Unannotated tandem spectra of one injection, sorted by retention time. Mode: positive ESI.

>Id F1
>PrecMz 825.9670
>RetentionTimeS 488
mz, rel_int
321.9348, 11.9
328.9861, 11.6
335.9077, 10.3
337.9070, 9.7
402.9717, 13.5
426.0157, 18.9
466.9965, 11.6
581.9272, 17.0
581.9628, 16.2
582.9290, 12.4
673.9018, 10.3
692.8463, 10.3
693.9364, 13.0
825.9654, 100.0
$$$$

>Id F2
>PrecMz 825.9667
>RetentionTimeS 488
mz, rel_int
243.9014, 18.1
244.8825, 14.0
248.8925, 9.7
263.9019, 15.1
318.7798, 14.0
337.8996, 10.5
351.8259, 12.4
367.9496, 17.2
397.9013, 15.4
399.9009, 13.2
432.7728, 10.2
494.1885, 12.9
581.9359, 9.4
825.9756, 100.0
$$$$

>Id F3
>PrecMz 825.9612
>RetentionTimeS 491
mz, rel_int
245.8920, 22.9
247.8909, 16.6
359.8928, 18.8
471.9116, 16.6
526.7166, 14.8
581.9274, 34.5
582.9368, 36.8
609.3970, 17.0
663.5156, 17.0
693.8293, 29.2
693.9211, 13.9
694.9497, 20.6
695.8653, 20.2
825.9547, 100.0
$$$$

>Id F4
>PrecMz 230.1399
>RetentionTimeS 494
mz, rel_int
107.9437, 7.8
202.1040, 15.2
230.1433, 100.0
$$$$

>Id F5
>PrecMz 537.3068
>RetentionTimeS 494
mz, rel_int
249.9626, 15.1
270.8687, 15.7
277.9354, 17.1
282.2755, 15.4
284.2483, 7.5
289.2526, 18.4
314.1351, 5.9
411.7062, 9.5
413.2542, 3.9
493.0247, 12.5
503.4626, 15.1
537.3120, 100.0
$$$$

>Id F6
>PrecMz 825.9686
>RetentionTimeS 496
mz, rel_int
245.8970, 20.9
248.9185, 13.5
298.9049, 8.7
320.9230, 11.1
321.9023, 9.8
359.2240, 12.2
365.1755, 17.7
472.3398, 9.3
489.9310, 19.6
608.6141, 11.1
696.9514, 8.7
711.2086, 10.1
823.5614, 18.0
825.9690, 100.0
$$$$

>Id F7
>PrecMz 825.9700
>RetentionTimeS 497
mz, rel_int
184.8839, 17.6
206.8763, 18.9
229.9172, 17.9
249.1642, 17.3
337.9035, 16.6
358.8817, 19.3
405.2975, 15.3
428.9034, 18.9
433.9298, 15.3
468.3182, 22.6
691.0236, 16.3
823.0425, 15.3
823.5551, 18.3
825.9653, 100.0
$$$$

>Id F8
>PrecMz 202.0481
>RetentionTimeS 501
mz, rel_int
107.0956, 6.0
159.0226, 15.6
202.0514, 100.0
$$$$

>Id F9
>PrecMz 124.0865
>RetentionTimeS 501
mz, rel_int
123.0834, 2.5
124.0364, 3.3
124.0868, 100.0
$$$$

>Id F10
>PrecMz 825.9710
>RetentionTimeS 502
mz, rel_int
186.0189, 11.5
245.8865, 12.7
263.9004, 23.7
274.9321, 12.7
317.9349, 11.0
318.0023, 9.4
320.3020, 11.0
395.3189, 9.1
469.9252, 24.5
559.5300, 14.9
566.9564, 12.2
581.8659, 12.7
608.9872, 13.0
825.9656, 100.0
$$$$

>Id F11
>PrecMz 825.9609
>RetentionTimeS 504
mz, rel_int
266.8787, 12.0
275.9056, 15.8
293.8888, 18.2
328.8897, 14.1
339.9354, 15.2
413.2689, 12.9
433.9353, 18.2
492.9001, 10.3
518.0743, 9.7
551.3218, 16.1
581.9246, 28.7
629.7974, 12.9
694.8787, 10.9
825.9673, 100.0
$$$$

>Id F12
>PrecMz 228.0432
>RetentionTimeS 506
mz, rel_int
170.0761, 20.2
171.1391, 4.4
208.0431, 19.8
228.0393, 100.0
$$$$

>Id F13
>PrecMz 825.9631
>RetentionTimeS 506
mz, rel_int
174.0002, 22.2
183.9039, 14.8
185.9923, 12.1
247.0990, 24.6
279.9566, 14.5
312.8403, 11.5
340.9249, 12.4
353.9179, 12.1
469.9108, 12.1
556.7972, 10.9
630.7678, 11.5
685.0143, 12.1
760.7705, 11.2
825.9642, 100.0
$$$$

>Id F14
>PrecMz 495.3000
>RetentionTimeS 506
mz, rel_int
184.8895, 11.9
185.8752, 17.7
200.8576, 8.0
284.8186, 19.2
286.9580, 5.0
424.7269, 10.2
471.9803, 14.9
480.3954, 7.2
491.5449, 7.0
493.2779, 9.5
495.3045, 100.0
$$$$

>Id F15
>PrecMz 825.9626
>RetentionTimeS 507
mz, rel_int
170.9754, 23.6
176.9916, 24.4
231.0926, 19.3
233.0715, 20.0
245.8929, 28.7
284.8076, 13.1
319.9911, 18.5
450.9103, 13.5
543.9427, 17.5
560.5431, 18.5
581.9279, 26.2
691.0392, 18.2
821.5432, 13.5
825.9615, 100.0
$$$$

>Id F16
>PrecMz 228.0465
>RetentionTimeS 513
mz, rel_int
102.0708, 20.8
121.1019, 19.3
183.0342, 10.1
228.0450, 100.0
$$$$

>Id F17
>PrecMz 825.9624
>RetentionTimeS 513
mz, rel_int
101.0926, 20.3
175.9948, 15.8
197.9806, 18.6
243.8822, 15.8
245.8974, 13.2
306.8257, 19.2
341.7591, 15.2
365.0050, 15.2
395.2589, 13.5
421.9111, 14.0
532.9615, 14.3
586.5176, 14.0
806.0330, 15.2
825.9742, 100.0
$$$$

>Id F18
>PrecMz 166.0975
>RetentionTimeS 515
mz, rel_int
124.9063, 3.4
166.0982, 100.0
$$$$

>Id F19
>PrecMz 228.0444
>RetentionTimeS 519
mz, rel_int
189.1132, 17.6
204.9647, 12.7
228.0418, 100.0
$$$$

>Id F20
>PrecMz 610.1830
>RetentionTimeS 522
mz, rel_int
239.0950, 30.4
267.0020, 13.4
285.0125, 15.5
299.0582, 21.8
300.0685, 9.7
355.0704, 88.1
356.0703, 16.5
357.0633, 19.7
371.0937, 13.2
373.0727, 12.2
375.0813, 10.5
490.0605, 16.8
578.1226, 9.7
610.1837, 100.0
$$$$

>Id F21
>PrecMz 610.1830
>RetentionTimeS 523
mz, rel_int
239.0963, 20.2
240.0935, 12.8
267.0037, 15.2
281.0526, 11.6
285.0071, 47.0
286.0194, 19.1
299.0646, 27.1
300.0550, 12.5
303.0294, 12.1
355.0722, 100.0
356.0750, 15.3
357.0681, 21.0
358.0667, 12.4
610.1821, 96.6
$$$$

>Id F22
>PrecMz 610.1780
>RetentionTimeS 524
mz, rel_int
239.0958, 21.8
285.0081, 24.3
299.0616, 24.7
300.0620, 18.0
355.0693, 100.0
356.0686, 35.6
357.0619, 14.8
373.0858, 11.7
374.0815, 8.0
400.9913, 7.3
415.0534, 8.1
418.9973, 7.3
577.1266, 9.2
610.1829, 93.7
$$$$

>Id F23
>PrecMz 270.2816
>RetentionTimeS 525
mz, rel_int
228.0384, 5.7
230.1422, 6.0
270.2823, 100.0
$$$$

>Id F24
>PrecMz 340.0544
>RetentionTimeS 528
mz, rel_int
80.9453, 8.5
100.0703, 12.0
111.1047, 8.9
114.0894, 12.2
183.0437, 11.3
237.1105, 10.3
275.8383, 9.4
282.2794, 8.9
338.3385, 11.0
340.0570, 100.0
$$$$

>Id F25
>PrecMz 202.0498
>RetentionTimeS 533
mz, rel_int
184.0368, 10.1
202.0476, 100.0
$$$$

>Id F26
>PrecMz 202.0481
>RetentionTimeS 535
mz, rel_int
87.0294, 6.9
200.1092, 7.0
202.0513, 100.0
$$$$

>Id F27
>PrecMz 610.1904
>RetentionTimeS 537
mz, rel_int
107.9722, 23.1
157.1266, 21.5
170.0679, 24.8
219.2090, 32.6
239.0942, 42.6
277.1702, 23.1
285.0110, 51.7
291.1111, 21.5
355.0705, 74.0
356.0668, 48.8
419.0008, 41.7
421.0329, 26.0
595.1514, 30.6
610.1840, 100.0
$$$$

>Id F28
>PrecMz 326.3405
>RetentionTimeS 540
mz, rel_int
90.9716, 7.6
258.9420, 6.7
263.8889, 11.1
279.9075, 8.2
280.9128, 5.6
284.8130, 8.9
326.3412, 100.0
$$$$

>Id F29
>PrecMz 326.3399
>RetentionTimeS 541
mz, rel_int
149.8985, 2.8
252.1369, 6.3
284.0192, 9.9
297.0901, 10.3
323.8965, 6.2
326.3415, 100.0
$$$$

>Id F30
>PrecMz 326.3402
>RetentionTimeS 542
mz, rel_int
95.0458, 17.7
167.0783, 11.2
237.1156, 10.5
257.2401, 13.1
261.8963, 12.7
280.9035, 6.1
304.9159, 10.8
326.3383, 100.0
$$$$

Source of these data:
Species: Staphylococcus aureus
Mass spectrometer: maXis
Run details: extract: ethyl acetate/methanol 50/50, SPE Oasis HLB; clinical group: atopic dermatitis; material: bacterial isolate extract
Project: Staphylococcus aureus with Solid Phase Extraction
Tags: metabolomics, LC-MS
